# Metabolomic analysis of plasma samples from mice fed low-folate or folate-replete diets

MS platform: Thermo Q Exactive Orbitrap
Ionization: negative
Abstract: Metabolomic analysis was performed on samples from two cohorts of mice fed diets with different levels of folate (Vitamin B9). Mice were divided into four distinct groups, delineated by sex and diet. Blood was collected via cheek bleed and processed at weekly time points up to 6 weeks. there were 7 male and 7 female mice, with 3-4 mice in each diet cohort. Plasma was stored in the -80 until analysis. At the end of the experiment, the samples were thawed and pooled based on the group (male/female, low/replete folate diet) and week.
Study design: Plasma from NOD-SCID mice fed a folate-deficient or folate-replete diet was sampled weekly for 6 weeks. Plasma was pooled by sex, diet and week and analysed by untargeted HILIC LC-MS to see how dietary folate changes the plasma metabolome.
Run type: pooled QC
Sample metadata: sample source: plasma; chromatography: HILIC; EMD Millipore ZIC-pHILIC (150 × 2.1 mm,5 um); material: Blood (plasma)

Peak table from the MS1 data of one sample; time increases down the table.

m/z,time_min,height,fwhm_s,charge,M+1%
356.890,12.29,1.1e5,14,1,27
374.900,12.29,8.5e4,15,-,-
452.878,12.29,5.6e4,6,-,-
254.866,12.29,4.9e4,15,-,-
434.867,12.29,4.9e4,4,-,-
174.909,12.29,3.9e4,15,-,-
120.997,12.29,3.8e4,55,-,-
355.893,12.29,3.0e4,13,-,-
294.897,12.29,2.8e4,7,-,-
358.851,12.29,2.4e4,5,-,-
218.945,12.31,2.1e5,14,-,-
358.841,12.31,1.0e5,13,-,-
194.936,12.31,7.7e4,9,-,-
278.912,12.31,7.7e4,14,-,-
217.948,12.31,6.1e4,14,-,-
218.914,12.31,5.8e4,5,-,-
196.886,12.31,3.6e4,9,-,-
137.036,12.31,3.5e4,8,-,-
277.915,12.31,3.4e4,11,-,-
242.905,12.31,3.2e4,18,-,-
330.852,12.31,2.3e4,9,-,-
232.884,12.33,2.3e5,11,-,-
176.934,12.33,1.9e5,12,-,-
97.960,12.33,1.8e5,11,-,-
238.880,12.33,7.1e4,12,-,-
296.922,12.33,6.9e4,15,-,-
79.957,12.33,6.0e4,7,-,-
592.733,12.33,5.7e4,9,-,-
570.742,12.33,4.4e4,6,-,-
207.103,12.33,4.1e4,75,-,-
312.882,12.33,3.4e4,7,-,-
354.830,12.33,2.7e4,5,-,-
185.893,12.33,2.6e4,7,-,-
371.067,12.33,2.5e4,62,-,-
159.030,12.33,2.2e4,19,-,-
195.927,12.35,2.4e5,8,-,-
330.843,12.35,2.1e5,8,-,-
254.895,12.35,1.6e5,8,-,-
175.937,12.35,1.5e5,11,-,-
314.878,12.35,1.4e5,8,-,-
338.855,12.35,1.3e5,9,-,-
107.934,12.35,1.1e5,217,-,-
294.888,12.35,1.0e5,11,-,-
576.760,12.35,9.8e4,9,-,-
156.927,12.35,8.4e4,11,-,-
427.998,12.35,7.6e4,11,-,-
434.827,12.35,6.0e4,8,-,-
254.904,12.35,5.1e4,11,-,-
696.710,12.35,4.0e4,7,-,-
352.824,12.35,3.8e4,8,-,-
337.859,12.35,3.4e4,6,-,-
667.898,12.35,3.2e4,8,-,-
525.965,12.35,3.1e4,9,-,-
221.119,12.35,3.0e4,28,-,-
534.786,12.35,2.9e4,8,-,-
280.891,12.35,2.9e4,6,-,-
223.135,12.35,2.5e4,45,-,-
674.717,12.35,2.2e4,8,-,-
176.917,12.37,2.5e5,8,-,-
85.030,12.37,2.1e5,6,-,-
308.049,12.37,2.0e5,14,-,-
352.834,12.37,1.4e5,9,-,-
472.783,12.37,1.4e5,8,-,-
434.814,12.37,1.2e5,8,1,14
406.016,12.37,9.5e4,11,-,-
450.791,12.37,8.7e4,8,-,-
276.877,12.37,7.1e4,7,-,-
217.909,12.37,6.5e4,11,-,-
218.914,12.37,5.8e4,6,-,-
358.869,12.37,5.8e4,9,-,-
554.765,12.37,5.1e4,7,-,-
396.826,12.37,4.9e4,6,-,-
414.837,12.37,4.8e4,11,-,-
320.884,12.37,3.9e4,14,-,-
77.970,12.37,3.3e4,29,-,-
690.693,12.37,2.9e4,8,-,-
153.093,12.37,2.4e4,235,-,-
138.971,12.39,2.4e5,12,-,-
314.864,12.39,2.4e5,9,1,15
216.898,12.39,9.6e4,11,-,-
96.985,12.39,8.7e4,9,-,-
232.875,12.39,6.9e4,9,-,-
547.947,12.39,6.7e4,8,-,-
458.805,12.39,5.4e4,8,-,-
120.938,12.39,5.0e4,14,-,-
198.865,12.39,3.7e4,26,-,-
259.840,12.39,3.6e4,7,-,-
194.999,12.39,3.2e4,8,-,-
256.891,12.39,2.8e4,7,-,-
236.894,12.39,2.6e4,11,-,-
220.941,12.39,2.4e4,7,-,-
234.880,12.39,2.3e4,9,-,-
196.867,12.41,9.6e4,209,-,-
136.940,12.41,8.3e4,11,-,-
312.934,12.41,5.6e4,5,-,-
254.857,12.41,4.4e4,14,-,-
169.124,12.41,4.3e4,14,-,-
374.816,12.41,2.8e4,12,-,-
288.988,12.43,1.9e5,6,-,-
134.916,12.43,9.8e4,12,-,-
152.918,12.43,8.4e4,17,-,-
380.823,12.43,4.6e4,13,-,-
478.790,12.43,4.1e4,5,-,-
192.910,12.43,4.0e4,12,-,-
284.268,12.43,2.3e4,30,-,-
99.020,12.43,2.3e4,23,-,-
158.935,12.45,1.8e5,18,-,-
155.083,12.45,2.7e4,100,-,-
167.072,12.45,2.4e4,11,-,-
241.145,12.45,2.2e4,148,-,-
310.970,12.47,1.2e5,8,-,-
224.907,12.47,8.5e4,8,-,-
528.926,12.47,6.3e4,5,-,-
286.004,12.47,5.4e4,8,-,-
274.897,12.47,5.4e4,11,-,-
276.848,12.47,5.2e4,6,-,-
432.939,12.47,4.7e4,6,-,-
374.856,12.47,4.3e4,9,-,-
258.894,12.47,3.7e4,17,-,-
456.849,12.47,3.3e4,6,-,-
330.864,12.47,2.9e4,7,-,-
354.921,12.47,2.8e4,7,-,-
300.894,12.47,2.5e4,17,-,-
236.174,12.47,2.2e4,93,-,-
231.000,12.49,1.1e5,12,-,-
449.953,12.49,1.1e5,6,-,-
332.951,12.49,6.8e4,7,-,-
126.989,12.49,5.7e4,13,-,-
332.940,12.49,4.6e4,6,-,-
334.864,12.49,4.2e4,8,-,-
130.999,12.49,3.2e4,11,-,-
120.972,12.49,2.4e4,8,-,-
310.957,12.49,2.4e4,7,-,-
282.252,12.49,2.4e4,32,-,-
214.987,12.49,2.3e4,12,-,-
147.030,12.50,1.8e5,18,-,-
212.990,12.50,1.4e5,12,-,-
335.903,12.50,6.4e4,61,-,-
154.999,12.50,4.7e4,11,-,-
217.017,12.50,4.3e4,12,-,-
199.955,12.50,2.8e4,77,-,-
208.098,12.50,2.7e4,49,-,-
310.979,12.50,2.6e4,18,-,-
294.766,12.50,2.3e4,20,-,-
213.002,12.52,1.3e5,12,-,-
234.984,12.52,1.1e5,9,-,-
118.952,12.52,3.8e4,48,-,-
246.978,12.52,3.5e4,7,-,-
332.961,12.52,3.2e4,14,-,-
172.143,12.52,3.1e4,22,-,-
354.933,12.52,2.8e4,11,-,-
502.929,12.52,2.5e4,11,-,-
252.982,12.54,7.5e4,13,-,-
261.150,12.54,5.9e4,48,-,-
260.918,12.54,3.8e4,14,-,-
213.187,12.54,2.9e4,78,-,-
228.976,12.54,2.6e4,12,-,-
274.977,12.54,2.4e4,8,-,-
174.947,12.56,1.1e5,55,-,-
191.092,12.56,7.3e4,11,-,-
190.990,12.56,4.0e4,12,-,-
214.940,12.56,3.1e4,9,-,-
250.958,12.56,2.4e4,12,-,-
205.036,12.58,1.2e5,10,-,-
189.125,12.58,8.6e4,15,-,-
78.959,12.58,7.6e4,10,-,-
130.051,12.58,2.7e4,57,-,-
161.094,12.58,2.7e4,19,-,-
157.015,12.60,1.1e5,10,-,-
308.058,12.60,3.9e4,64,-,-
171.075,12.60,3.2e4,14,-,-
189.041,12.60,3.0e4,34,-,-
156.067,12.60,2.9e4,90,-,-
242.962,12.60,2.8e4,99,-,-
217.072,12.60,2.4e4,46,-,-
305.049,12.62,1.6e5,17,-,-
285.155,12.62,6.1e4,14,-,-
337.899,12.64,5.7e4,63,-,-
306.077,12.64,4.2e4,47,-,-
474.844,12.64,3.5e4,38,-,-
414.877,12.64,3.3e4,37,-,-
99.045,12.64,2.7e4,55,-,-
216.982,12.66,8.8e4,12,-,-
234.914,12.66,5.4e4,32,-,-
94.993,12.66,4.9e4,78,-,-
215.093,12.66,2.7e4,53,-,-
200.987,12.66,2.6e4,23,-,-
251.042,12.66,2.3e4,17,-,-
184.062,12.66,2.3e4,56,-,-
140.072,12.68,4.5e4,52,-,-
357.084,12.68,3.3e4,14,-,-
396.866,12.70,5.9e4,47,-,-
252.925,12.70,4.0e4,42,-,-
94.977,12.70,3.4e4,17,-,-
170.083,12.70,2.7e4,63,-,-
295.997,12.70,2.2e4,8,-,-
265.149,12.72,4.6e4,42,-,-
235.954,12.72,3.5e4,34,-,-
213.078,12.72,2.5e4,48,-,-
288.950,12.74,2.9e4,30,-,-
176.942,12.74,2.4e4,20,-,-
208.935,12.76,1.2e5,35,-,-
467.142,12.76,4.9e4,34,-,-
236.922,12.76,2.9e4,57,-,-
136.937,12.76,2.7e4,41,-,-
153.067,12.76,2.5e4,33,-,-
78.959,12.78,7.5e4,11,-,-
311.902,12.80,4.6e4,37,-,-
227.093,12.80,2.9e4,45,-,-
260.911,12.80,2.6e4,40,-,-
329.125,12.80,2.5e4,36,-,-
135.030,12.80,2.5e4,35,-,-
336.899,12.82,2.1e5,64,-,-
194.906,12.82,1.4e5,40,-,-
411.091,12.82,5.0e4,32,-,-
134.961,12.82,4.3e4,64,-,-
484.881,12.82,3.5e4,40,-,-
371.869,12.82,2.4e4,35,-,-
250.037,12.82,2.2e4,93,-,-
259.921,12.84,4.7e4,230,-,-
154.063,12.84,4.3e4,51,-,-
206.047,12.86,8.3e4,315,-,-
158.945,12.86,3.8e4,58,-,-
215.057,12.86,3.1e4,48,-,-
222.916,12.88,8.3e4,56,-,-
210.932,12.88,4.9e4,34,-,-
175.062,12.88,2.6e4,48,-,-
286.014,12.88,2.4e4,49,-,-
141.056,12.88,2.3e4,74,-,-
258.922,12.90,2.4e5,279,-,-
280.904,12.90,9.5e4,307,-,-
257.925,12.92,6.9e4,251,-,-
398.874,12.92,3.7e4,59,-,-
136.992,12.92,3.5e4,37,-,-
325.185,12.92,2.7e4,42,-,-
187.098,12.92,2.4e4,93,-,-
310.903,12.94,2.1e5,40,-,-
233.925,12.94,1.4e5,41,-,-
234.922,12.94,9.9e4,41,-,-
370.870,12.94,8.2e4,36,-,-
286.913,12.94,6.6e4,32,-,-
294.889,12.94,5.0e4,38,-,-
313.932,12.94,4.3e4,35,-,-
272.884,12.94,3.2e4,38,-,-
195.906,12.94,2.6e4,31,-,-
159.114,12.96,5.8e4,14,-,-
312.900,12.96,3.3e4,43,-,-
310.878,12.98,2.6e4,59,-,-
172.930,12.98,2.3e4,52,-,-
201.077,13.00,2.8e4,55,-,-
174.955,13.02,2.1e5,45,-,-
154.966,13.02,5.2e4,11,-,-
288.910,13.02,3.2e4,33,-,-
338.897,13.02,3.2e4,58,-,-
155.947,13.04,1.6e5,45,-,-
358.881,13.04,9.2e4,63,-,-
156.955,13.04,6.9e4,58,-,-
174.963,13.04,5.1e4,47,-,-
294.905,13.04,3.6e4,54,-,-
420.856,13.04,3.2e4,51,-,-
238.109,13.06,9.5e4,313,1,12
357.885,13.06,2.5e4,57,-,-
189.077,13.06,2.2e4,56,-,-
293.892,13.08,7.4e4,36,-,-
380.863,13.08,4.5e4,52,-,-
224.916,13.08,4.1e4,62,-,-
258.992,13.08,2.5e4,17,-,-
298.914,13.10,1.2e5,302,-,-
275.936,13.12,3.1e4,260,-,-
297.918,13.14,3.6e4,64,-,-
279.907,13.14,2.5e4,71,-,-
277.932,13.16,2.2e4,97,-,-
134.973,13.21,9.8e4,64,-,-
262.908,13.21,3.4e4,54,-,-
194.940,13.23,1.3e5,66,-,-
312.012,13.23,4.9e4,51,-,-
458.841,13.23,2.7e4,47,-,-
377.984,13.23,2.6e4,30,-,-
436.859,13.23,2.5e4,64,-,-
310.130,13.25,2.6e4,60,-,-
246.930,13.27,4.5e4,50,-,-
121.030,13.31,2.5e5,13,-,-
234.933,13.31,5.0e4,33,-,-
115.077,13.33,1.8e5,16,-,-
94.993,13.35,5.4e4,33,-,-
328.156,13.35,2.7e4,120,-,-
239.872,13.41,5.2e4,13,-,-
389.038,13.41,2.5e4,11,-,-
240.871,13.43,1.4e5,13,-,-
238.871,13.43,1.0e5,12,-,-
237.872,13.43,9.7e4,15,-,-
234.873,13.43,9.6e4,15,-,-
386.034,13.43,8.3e4,12,-,-
94.993,13.43,6.9e4,5,-,-
236.871,13.43,5.6e4,12,-,-
156.895,13.43,3.3e4,15,-,-
158.894,13.43,2.3e4,16,-,-
318.849,13.43,2.3e4,28,-,-
242.873,13.45,5.8e4,12,-,-
162.894,13.45,5.3e4,15,-,-
159.894,13.45,4.1e4,16,-,-
160.893,13.45,4.0e4,16,-,-
122.073,13.49,2.3e4,96,-,-
381.204,13.53,3.8e4,133,-,-
263.069,13.57,2.2e4,26,-,-
203.089,13.59,7.0e4,22,-,-
181.060,13.61,3.5e4,26,-,-
269.073,13.61,3.4e4,22,-,-
307.030,13.63,2.9e4,23,-,-
94.984,13.63,2.6e4,29,-,-
219.067,13.65,4.6e4,21,-,-
243.082,13.65,3.5e4,22,-,-
427.010,13.65,3.4e4,23,-,-
331.185,13.65,2.4e4,16,-,-
185.091,13.67,1.6e5,24,-,-
291.056,13.67,9.3e4,23,-,-
265.058,13.67,6.7e4,24,-,-
251.063,13.67,3.9e4,21,-,-
229.081,13.67,3.4e4,30,-,-
141.067,13.67,2.9e4,49,-,-
287.040,13.67,2.8e4,22,-,-
334.143,13.67,2.7e4,22,-,-
356.187,13.67,2.6e4,35,-,-
419.151,13.67,2.5e4,16,-,-
351.011,13.67,2.4e4,32,-,-
285.039,13.69,3.8e4,27,-,-
153.113,13.71,9.9e4,24,-,-
309.054,13.71,3.6e4,28,-,-
319.064,13.73,1.5e5,28,1,12
357.028,13.73,4.5e4,29,-,-
321.201,13.75,5.1e4,22,-,-
96.009,13.75,3.6e4,164,-,-
93.002,13.84,2.4e4,306,-,-
121.030,13.88,2.4e5,10,-,-
386.183,13.98,2.5e4,96,-,-
94.993,14.02,7.1e4,46,-,-
125.900,14.08,8.1e4,28,-,-
341.193,14.10,8.4e4,18,1,16
236.106,14.10,5.5e4,318,-,-
173.097,14.10,2.2e4,10,-,-
80.965,14.12,2.5e5,8,-,-
221.155,14.12,4.2e4,317,-,-
317.025,14.12,3.6e4,21,-,-
355.057,14.12,2.6e4,16,-,-
413.163,14.12,2.3e4,18,-,-
315.046,14.12,2.3e4,21,-,-
235.079,14.14,1.9e5,24,1,10
156.078,14.14,1.1e5,18,-,-
301.051,14.16,1.2e5,22,1,9
384.193,14.16,8.0e4,19,-,-
293.064,14.16,6.1e4,16,-,-
174.102,14.16,5.6e4,19,-,-
362.149,14.16,4.8e4,21,-,-
194.034,14.16,2.4e4,21,-,-
121.030,14.18,2.4e5,17,-,-
369.199,14.18,2.3e5,14,1,15
391.181,14.18,5.1e4,16,-,-
279.069,14.18,4.4e4,21,-,-
455.016,14.18,2.8e4,19,-,-
295.034,14.18,2.8e4,22,-,-
319.050,14.18,2.4e4,18,-,-
138.094,14.20,1.3e5,18,-,-
379.207,14.20,8.0e4,14,-,-
211.061,14.20,5.6e4,22,-,-
187.071,14.20,4.0e4,19,-,-
341.044,14.20,3.0e4,29,-,-
347.217,14.20,2.6e4,17,-,-
251.053,14.20,2.6e4,21,-,-
335.027,14.20,2.6e4,19,-,-
229.062,14.22,5.1e4,19,-,-
213.085,14.22,4.0e4,18,-,-
245.088,14.22,3.6e4,21,-,-
80.965,14.24,2.5e5,7,-,-
205.095,14.24,8.5e4,22,-,-
253.077,14.24,3.5e4,21,-,-
182.110,14.26,2.7e4,23,-,-
311.060,14.26,2.4e4,22,-,-
121.030,14.30,2.5e5,34,-,-
145.099,14.30,1.8e5,28,-,-
125.900,14.30,5.8e4,12,-,-
294.180,14.44,6.5e4,313,-,-
342.136,14.48,2.5e4,112,-,-
887.311,14.52,2.3e4,19,2,83
80.965,14.54,2.4e5,12,-,-
94.984,14.56,2.5e4,24,-,-
246.992,14.60,2.6e4,13,-,-
276.932,14.71,1.1e5,280,-,-
235.122,14.75,3.9e4,129,-,-
125.900,14.81,7.2e4,29,-,-
380.864,14.85,4.4e4,176,-,-
150.939,14.85,2.6e4,168,-,-
94.993,14.91,9.3e4,43,-,-
121.030,14.93,2.4e5,15,-,-
168.949,14.97,2.5e4,119,-,-
117.929,14.99,5.2e4,91,-,-
94.984,15.01,2.5e4,11,-,-
290.030,15.03,3.4e4,213,-,-
357.885,15.05,2.8e4,119,-,-
195.906,15.11,1.2e5,136,-,-
79.957,15.13,2.3e4,18,-,-
